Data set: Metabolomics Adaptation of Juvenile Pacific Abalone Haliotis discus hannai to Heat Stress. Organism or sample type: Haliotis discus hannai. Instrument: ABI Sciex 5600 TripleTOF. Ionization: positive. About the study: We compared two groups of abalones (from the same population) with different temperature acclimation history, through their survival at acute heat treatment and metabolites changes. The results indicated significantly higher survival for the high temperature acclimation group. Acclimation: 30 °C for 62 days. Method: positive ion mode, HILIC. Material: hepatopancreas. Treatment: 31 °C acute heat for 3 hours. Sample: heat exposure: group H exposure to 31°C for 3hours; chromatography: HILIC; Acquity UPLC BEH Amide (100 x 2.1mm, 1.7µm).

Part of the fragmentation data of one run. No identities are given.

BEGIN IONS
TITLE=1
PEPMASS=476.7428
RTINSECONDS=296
176.873 100
178.873 18
220.907 5
236.938 9
314.782 73
316.772 9
370.752 18
409.217 35
409.658 5
END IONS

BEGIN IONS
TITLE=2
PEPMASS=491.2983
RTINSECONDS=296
491.290 100
END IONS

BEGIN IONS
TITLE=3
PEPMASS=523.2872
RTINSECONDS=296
176.875 4
491.293 92
523.282 100
END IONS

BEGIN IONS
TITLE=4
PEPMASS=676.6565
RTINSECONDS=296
138.924 9
176.875 14
178.873 9
245.737 4
297.125 4
300.984 4
355.773 4
370.755 9
372.752 9
374.743 5
380.773 4
381.846 4
423.201 4
440.712 4
452.140 4
452.690 27
454.705 46
456.673 5
456.805 4
468.724 4
470.716 4
472.712 5
479.325 4
508.656 100
510.658 19
523.089 5
523.285 30
552.679 19
END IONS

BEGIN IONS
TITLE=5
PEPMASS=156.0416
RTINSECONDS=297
40.945 43
42.036 43
54.037 43
69.075 43
72.084 100
74.077 43
77.041 43
80.065 43
81.050 50
82.063 50
83.036 50
85.079 50
93.049 43
95.081 50
96.092 43
97.029 43
112.060 100
119.073 43
129.044 43
130.065 43
138.056 43
139.030 43
END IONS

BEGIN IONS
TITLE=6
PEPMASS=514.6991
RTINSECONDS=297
69.060 8
110.074 9
117.091 8
129.054 8
156.079 8
176.875 100
178.877 37
182.012 8
190.904 8
202.073 8
218.944 8
220.909 8
222.084 8
236.918 8
258.983 8
268.002 8
271.182 8
274.902 8
276.832 8
297.133 8
314.787 19
316.800 9
318.786 19
320.042 8
370.757 9
371.954 9
416.742 9
452.690 9
END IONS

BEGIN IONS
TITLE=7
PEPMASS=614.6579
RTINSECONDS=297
91.074 21
133.092 21
156.051 21
176.877 75
178.871 50
192.909 21
222.080 21
223.076 21
234.874 21
241.223 21
260.149 21
274.906 21
298.816 21
314.857 25
318.686 21
318.876 25
320.897 25
356.852 50
358.835 50
370.760 25
372.735 25
374.868 50
390.717 25
392.681 25
396.794 50
446.674 25
452.693 100
454.696 100
END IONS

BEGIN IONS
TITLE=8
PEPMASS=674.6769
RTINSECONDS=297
133.082 6
176.875 19
178.869 6
266.165 6
280.148 6
314.859 6
316.805 6
317.177 6
318.786 6
320.802 6
327.127 6
330.961 6
343.096 6
349.259 6
360.952 6
370.749 26
372.743 19
414.762 6
416.753 6
418.853 6
452.687 100
452.900 6
454.705 13
470.734 19
508.659 19
550.656 49
552.679 13
557.334 6
END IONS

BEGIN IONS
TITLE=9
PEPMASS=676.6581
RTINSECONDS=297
176.873 17
178.873 7
316.790 7
372.752 10
452.696 44
454.702 36
456.685 7
470.719 7
472.721 7
508.666 100
510.677 10
550.672 10
552.669 10
END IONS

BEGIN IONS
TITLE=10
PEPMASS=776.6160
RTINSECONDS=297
176.871 19
178.879 9
231.155 4
268.916 4
285.695 4
303.219 4
372.749 5
452.702 9
454.675 9
456.670 5
472.700 5
508.669 14
510.664 31
552.669 19
554.669 9
574.624 4
590.596 100
591.600 14
592.602 14
592.787 4
593.044 4
608.128 4
608.450 4
608.623 44
610.632 9
652.651 9
677.276 5
714.514 5
END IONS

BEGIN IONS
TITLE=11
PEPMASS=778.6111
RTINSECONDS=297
94.939 7
140.927 6
176.877 27
178.877 20
292.173 6
294.853 6
452.678 7
454.708 7
472.703 6
486.797 6
508.653 7
509.665 6
510.655 20
512.664 20
514.658 6
522.684 6
536.717 6
551.576 6
556.650 7
590.599 34
590.739 7
591.607 7
592.606 100
593.068 7
594.598 7
608.644 13
610.649 34
776.380 7
END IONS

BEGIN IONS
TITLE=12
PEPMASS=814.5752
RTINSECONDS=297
136.940 13
176.875 39
178.869 11
214.778 11
231.274 11
354.777 11
512.651 26
550.708 13
552.672 13
556.770 13
584.604 26
590.589 39
592.599 85
592.814 13
606.600 11
607.587 13
608.651 13
610.639 26
617.021 11
632.666 13
646.576 100
648.572 26
648.693 13
690.598 39
692.561 13
716.337 26
778.327 13
779.151 13
END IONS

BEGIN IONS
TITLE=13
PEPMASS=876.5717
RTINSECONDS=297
176.877 8
592.609 12
610.618 8
628.558 8
646.562 100
648.561 49
659.554 8
660.551 12
690.584 30
692.546 15
708.599 8
END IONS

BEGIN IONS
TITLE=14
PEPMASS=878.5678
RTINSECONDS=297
176.877 9
178.879 4
554.630 4
571.620 4
592.602 9
594.588 9
610.549 4
611.605 4
646.562 26
648.572 100
650.577 22
660.576 4
661.573 4
662.517 4
690.561 9
692.575 18
694.563 9
END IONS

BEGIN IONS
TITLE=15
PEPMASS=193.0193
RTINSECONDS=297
45.036 5
73.031 18
88.946 5
90.921 9
94.929 5
100.942 9
102.954 23
104.972 29
116.975 5
118.992 5
119.993 100
121.004 14
144.973 14
162.978 18
193.022 38
END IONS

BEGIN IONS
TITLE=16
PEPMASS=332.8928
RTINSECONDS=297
136.944 100
176.875 5
178.879 5
END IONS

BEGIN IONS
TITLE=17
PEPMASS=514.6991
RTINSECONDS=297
95.094 6
99.115 6
126.054 6
129.055 7
150.076 6
176.875 100
178.875 14
198.149 6
220.903 14
225.163 6
233.234 6
234.913 6
248.957 6
264.149 6
282.151 6
311.276 6
314.777 7
316.782 14
318.879 14
334.863 6
352.977 6
370.752 7
371.090 6
372.743 7
373.264 6
390.717 7
452.699 14
452.927 7
END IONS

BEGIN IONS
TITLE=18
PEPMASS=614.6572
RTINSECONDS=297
176.877 60
177.053 17
178.877 60
180.869 17
186.103 17
209.994 17
211.101 17
225.087 17
245.062 17
298.806 17
314.842 40
316.787 17
318.894 20
320.867 17
325.214 17
350.781 17
358.061 17
358.817 20
359.064 17
370.752 40
372.749 17
374.868 17
390.723 20
446.671 40
452.696 100
454.711 40
456.778 20
508.675 40
END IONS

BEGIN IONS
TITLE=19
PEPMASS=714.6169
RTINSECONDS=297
87.054 7
176.879 72
178.875 8
180.875 8
234.948 7
259.114 7
260.843 7
276.883 7
332.177 7
354.764 17
356.842 8
360.827 7
372.754 8
374.811 8
396.768 8
412.770 8
452.696 8
454.690 25
456.682 8
472.727 8
508.656 8
510.655 42
528.625 8
530.630 8
553.998 8
554.636 8
590.606 100
608.630 17
END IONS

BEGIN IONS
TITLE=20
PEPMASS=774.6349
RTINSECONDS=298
138.916 6
176.877 26
178.873 6
237.115 6
374.743 6
382.888 6
394.728 6
396.785 6
452.708 7
454.690 13
470.722 7
472.697 7
508.669 52
510.661 13
550.666 20
552.672 74
553.641 7
554.683 13
570.669 7
590.610 43
591.122 6
591.532 7
591.737 6
606.617 100
608.408 7
608.623 26
650.635 13
715.228 7
END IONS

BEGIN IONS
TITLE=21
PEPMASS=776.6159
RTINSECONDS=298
176.875 14
178.879 14
452.687 5
454.696 9
472.703 5
508.659 18
510.671 23
550.626 5
552.669 18
554.683 5
556.680 5
590.603 100
591.604 14
592.606 18
606.659 9
608.630 67
610.597 5
648.643 5
650.613 5
652.654 9
774.247 5
774.365 5
END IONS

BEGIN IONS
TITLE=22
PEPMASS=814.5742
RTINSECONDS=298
176.877 16
178.873 8
454.651 8
496.759 8
510.655 16
534.681 8
550.738 8
552.653 8
554.759 8
556.660 8
558.741 8
584.591 16
586.573 8
590.613 46
591.577 8
592.592 67
594.602 8
594.783 8
600.004 8
608.644 16
610.646 16
628.562 8
632.666 8
646.569 100
648.589 16
690.584 40
708.618 16
754.299 8
END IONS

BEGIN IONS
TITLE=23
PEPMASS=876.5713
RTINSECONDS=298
176.877 6
552.656 6
590.599 8
592.599 14
594.612 6
610.629 8
620.590 8
646.565 100
648.557 31
650.541 8
660.580 6
690.561 32
692.583 25
708.603 11
710.617 6
814.901 6
END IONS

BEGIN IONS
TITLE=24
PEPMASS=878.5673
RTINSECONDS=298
94.933 6
176.877 11
178.875 11
583.599 6
590.593 6
591.600 6
592.616 11
594.622 11
610.601 6
611.594 6
621.581 6
633.600 6
646.544 28
648.572 100
650.574 22
652.525 6
659.558 11
660.518 6
661.559 11
662.546 6
690.587 17
692.550 30
692.905 6
694.555 22
710.605 6
719.734 6
860.314 6
876.493 11
END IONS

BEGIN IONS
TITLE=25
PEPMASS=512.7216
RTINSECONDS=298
112.051 17
129.062 17
136.945 20
162.903 17
176.879 100
177.120 17
178.873 20
218.954 17
234.911 20
250.812 20
283.112 17
314.797 40
316.804 20
316.917 17
318.816 17
352.977 17
370.768 20
414.736 20
451.095 17
454.708 17
456.727 20
END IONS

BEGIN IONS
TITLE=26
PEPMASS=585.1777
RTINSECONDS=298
166.927 21
176.877 100
178.871 25
179.106 21
192.916 21
202.891 21
214.842 21
234.971 21
252.002 25
277.976 21
290.865 21
314.787 21
333.232 21
335.054 21
342.160 21
359.123 21
361.115 21
370.749 21
377.968 25
388.725 21
412.747 21
414.802 21
424.906 21
429.116 21
452.699 21
454.702 21
466.123 21
508.656 25
END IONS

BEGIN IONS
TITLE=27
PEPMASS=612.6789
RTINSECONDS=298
57.034 8
73.051 8
176.877 100
178.879 9
180.865 8
223.078 9
234.920 19
239.010 8
268.000 8
270.966 8
282.047 8
283.048 8
314.784 9
316.774 8
318.761 9
318.891 19
355.044 9
357.059 19
370.752 28
372.746 37
390.720 9
416.719 9
416.857 19
444.674 19
452.699 57
470.695 9
491.038 9
585.168 50
END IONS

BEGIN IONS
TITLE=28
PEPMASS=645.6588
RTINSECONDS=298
176.879 17
178.877 4
314.784 4
370.749 6
372.746 11
452.699 100
454.696 6
458.687 4
459.693 4
470.710 6
END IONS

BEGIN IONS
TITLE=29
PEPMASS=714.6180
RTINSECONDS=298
176.883 75
177.880 21
178.875 21
283.166 21
344.996 21
354.769 21
360.808 21
372.122 21
386.264 21
396.793 50
398.786 25
412.824 21
418.853 25
446.689 21
452.690 50
454.687 25
456.679 50
456.808 50
458.792 25
494.757 50
508.656 50
510.664 50
512.753 25
528.609 50
530.598 25
550.718 25
590.599 100
608.640 25
END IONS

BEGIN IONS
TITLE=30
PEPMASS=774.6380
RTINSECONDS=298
94.932 11
176.877 22
178.871 5
372.749 5
374.702 5
452.696 16
454.687 22
468.712 5
470.734 5
472.721 16
510.658 27
514.740 5
528.615 5
550.679 16
552.669 69
554.666 22
568.704 5
569.666 5
570.723 11
590.603 43
591.624 5
592.585 5
606.631 100
608.637 31
632.599 5
650.642 22
712.536 11
757.254 5
END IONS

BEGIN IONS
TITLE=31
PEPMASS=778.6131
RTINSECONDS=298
59.051 4
94.935 5
176.879 20
178.880 5
452.687 10
454.699 10
456.697 5
508.666 15
510.677 10
512.667 10
514.661 5
541.651 5
550.649 5
552.666 20
554.666 10
556.647 5
573.943 4
590.596 20
592.602 100
593.622 5
594.595 10
606.628 10
608.616 5
610.639 24
612.606 5
650.613 5
760.234 5
774.333 5
END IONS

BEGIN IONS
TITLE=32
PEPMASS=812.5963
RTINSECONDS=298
136.926 8
176.877 17
178.869 17
452.687 8
508.653 17
512.625 8
550.672 8
552.646 8
554.679 8
556.756 8
582.598 17
584.590 8
590.592 100
591.098 7
592.595 41
606.617 17
607.604 8
608.640 100
610.632 8
646.565 17
650.638 8
652.643 8
654.745 8
688.568 60
690.572 17
706.584 17
714.510 8
778.323 8
END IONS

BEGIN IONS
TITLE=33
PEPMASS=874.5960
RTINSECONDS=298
176.877 26
178.879 5
510.664 10
554.653 10
590.613 33
591.611 10
592.592 26
593.358 5
594.602 5
606.614 15
608.637 15
610.639 15
619.557 5
646.569 100
646.701 5
648.582 5
650.649 10
652.622 10
659.572 5
660.590 5
661.555 5
667.576 5
688.572 90
690.580 84
692.553 10
706.599 21
708.599 21
812.340 10
END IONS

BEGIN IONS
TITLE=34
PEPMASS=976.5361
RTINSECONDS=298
136.936 5
176.877 20
178.869 5
590.579 5
608.588 5
646.587 15
648.536 5
688.580 10
690.598 10
692.572 10
706.606 10
728.510 100
729.508 20
730.013 5
730.510 51
731.513 5
732.525 10
738.004 5
744.539 10
746.212 4
746.549 40
748.540 25
760.490 5
789.540 5
790.291 5
790.551 15
792.524 15
808.551 5
END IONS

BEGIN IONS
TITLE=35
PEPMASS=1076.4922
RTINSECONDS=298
176.873 14
648.575 14
728.510 55
729.500 27
730.499 27
732.490 14
746.549 27
748.517 27
771.005 14
784.474 55
786.491 41
790.551 14
792.548 14
797.453 27
798.473 27
799.494 14
800.468 14
808.459 14
826.495 27
827.942 14
828.484 100
830.483 82
832.449 55
844.501 14
846.504 14
848.525 27
850.478 14
890.510 27
END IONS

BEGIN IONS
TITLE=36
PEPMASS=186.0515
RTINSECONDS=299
40.964 86
43.025 86
44.054 86
51.028 86
55.053 100
57.039 86
58.075 86
80.049 86
83.088 86
88.062 86
91.058 86
97.109 86
108.018 86
126.075 100
END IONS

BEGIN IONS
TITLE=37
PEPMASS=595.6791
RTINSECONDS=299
124.077 17
176.871 100
178.880 20
188.089 17
210.141 17
231.142 17
247.191 17
274.953 17
298.804 20
299.903 17
315.917 17
316.787 40
318.796 17
375.894 17
377.856 17
393.221 17
399.758 20
399.867 17
427.947 17
437.829 17
453.989 17
471.826 20
492.696 17
536.225 17
546.170 17
577.308 17
590.596 17
592.606 17
END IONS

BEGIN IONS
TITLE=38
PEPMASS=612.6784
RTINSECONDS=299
89.065 11
148.065 11
158.899 11
176.873 66
178.864 13
221.086 11
236.912 11
274.908 11
282.049 11
314.792 27
316.789 27
318.889 27
355.057 13
356.863 27
357.065 27
370.757 53
372.743 53
388.714 27
390.687 13
412.750 13
414.756 13
416.719 13
416.865 40
444.692 13
452.690 100
470.719 13
488.662 13
550.652 13
END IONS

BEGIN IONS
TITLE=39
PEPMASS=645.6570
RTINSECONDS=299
176.879 100
178.877 67
223.086 29
316.802 29
318.889 29
370.749 29
386.217 29
392.709 29
400.978 29
403.978 29
422.892 29
450.111 29
452.669 33
458.681 29
459.702 33
477.693 29
506.007 29
571.226 29
576.616 29
584.183 33
585.189 29
586.039 29
592.619 29
612.185 29
612.366 29
628.076 29
END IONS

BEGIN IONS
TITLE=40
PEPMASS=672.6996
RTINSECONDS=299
94.935 9
176.875 13
178.877 9
180.875 4
314.794 9
316.777 13
332.820 9
370.752 100
372.749 13
412.764 28
414.756 30
416.756 4
432.783 4
452.696 71
468.727 42
470.716 13
510.734 9
512.702 13
550.656 13
566.691 9
568.724 4
573.126 4
574.634 4
END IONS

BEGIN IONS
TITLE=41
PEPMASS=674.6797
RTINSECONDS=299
94.933 8
176.881 20
178.875 12
316.787 8
370.749 20
372.754 16
416.773 8
452.693 100
454.696 16
468.736 8
470.734 16
508.659 23
550.669 27
552.675 8
END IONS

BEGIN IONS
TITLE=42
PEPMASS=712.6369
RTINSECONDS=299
176.877 23
178.886 8
263.763 6
314.784 6
316.787 6
318.794 6
320.854 6
330.815 6
358.793 8
370.760 15
374.843 8
388.119 6
396.771 8
412.821 8
416.762 8
418.853 8
452.696 23
454.696 15
456.781 8
470.682 8
508.653 100
516.885 8
526.630 15
528.635 8
550.665 8
552.675 23
606.642 23
674.317 15
END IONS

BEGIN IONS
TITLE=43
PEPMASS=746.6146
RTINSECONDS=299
94.935 17
136.940 17
141.985 17
176.875 100
178.871 40
182.115 17
183.957 17
224.819 17
315.932 17
332.812 17
412.770 17
416.762 17
442.880 17
444.686 20
452.693 60
454.696 40
486.700 17
523.015 17
526.608 17
528.615 17
542.940 17
544.644 17
550.646 60
590.606 20
592.595 40
606.631 40
648.543 20
712.307 40
END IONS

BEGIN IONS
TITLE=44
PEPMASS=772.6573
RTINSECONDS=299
176.877 12
370.736 6
372.749 9
452.690 22
454.702 9
468.736 24
470.728 16
508.659 22
512.737 6
514.740 9
550.665 100
552.662 19
566.708 6
568.697 33
570.686 9
606.635 27
630.586 6
648.629 12
650.638 6
757.482 6
END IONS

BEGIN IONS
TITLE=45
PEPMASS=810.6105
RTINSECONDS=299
176.881 15
178.873 22
370.744 7
414.759 7
452.699 15
454.711 7
456.811 7
468.694 7
470.725 7
508.653 22
526.614 7
528.651 7
544.651 7
550.659 48
552.666 66
554.742 7
566.695 7
568.707 22
570.689 7
590.616 15
593.608 22
606.631 100
648.618 15
650.659 15
652.615 15
688.568 15
704.594 22
706.588 15
END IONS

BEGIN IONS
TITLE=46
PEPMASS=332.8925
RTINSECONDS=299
136.942 100
178.875 4
END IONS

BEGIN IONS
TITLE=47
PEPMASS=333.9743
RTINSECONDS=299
94.933 4
136.942 100
137.942 32
149.067 4
176.879 8
178.873 4
201.931 12
243.939 20
297.940 4
333.974 8
END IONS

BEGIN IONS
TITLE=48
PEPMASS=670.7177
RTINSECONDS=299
94.931 5
176.879 25
178.877 8
314.787 18
316.790 5
330.813 8
332.820 8
370.757 16
372.754 29
412.764 43
414.756 11
452.690 100
454.693 11
468.724 13
470.725 13
566.705 5
639.311 5
END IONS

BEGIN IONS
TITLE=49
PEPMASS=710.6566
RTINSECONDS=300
176.877 88
178.871 55
314.797 14
318.889 14
330.818 14
356.847 14
370.755 41
372.762 27
412.755 41
414.771 27
416.854 41
444.695 14
446.680 14
452.702 100
454.672 14
468.712 55
470.725 41
508.663 14
510.738 12
514.712 14
524.729 14
526.598 14
550.662 78
553.955 12
555.246 12
566.698 12
568.690 27
671.270 14
END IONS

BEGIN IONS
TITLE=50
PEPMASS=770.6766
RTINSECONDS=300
176.877 22
178.864 9
316.777 4
332.815 4
370.752 13
372.752 4
412.767 18
414.765 25
416.762 9
430.798 4
432.777 9
452.702 18
454.687 4
468.715 53
470.725 22
488.705 4
508.666 9
510.741 18
512.731 27
514.728 4
550.659 100
566.702 67
568.694 22
606.621 9
610.712 9
648.661 9
712.292 18
712.795 9
END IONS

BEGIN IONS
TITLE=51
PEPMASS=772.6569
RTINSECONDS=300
94.926 5
176.881 23
178.871 8
370.738 5
372.754 5
412.753 5
414.771 5
432.783 5
452.699 30
454.705 5
468.721 11
470.722 39
472.721 5
508.653 21
512.743 5
514.744 8
550.666 100
552.659 21
566.712 8
568.707 33
570.706 5
606.628 27
648.643 19
650.656 11
END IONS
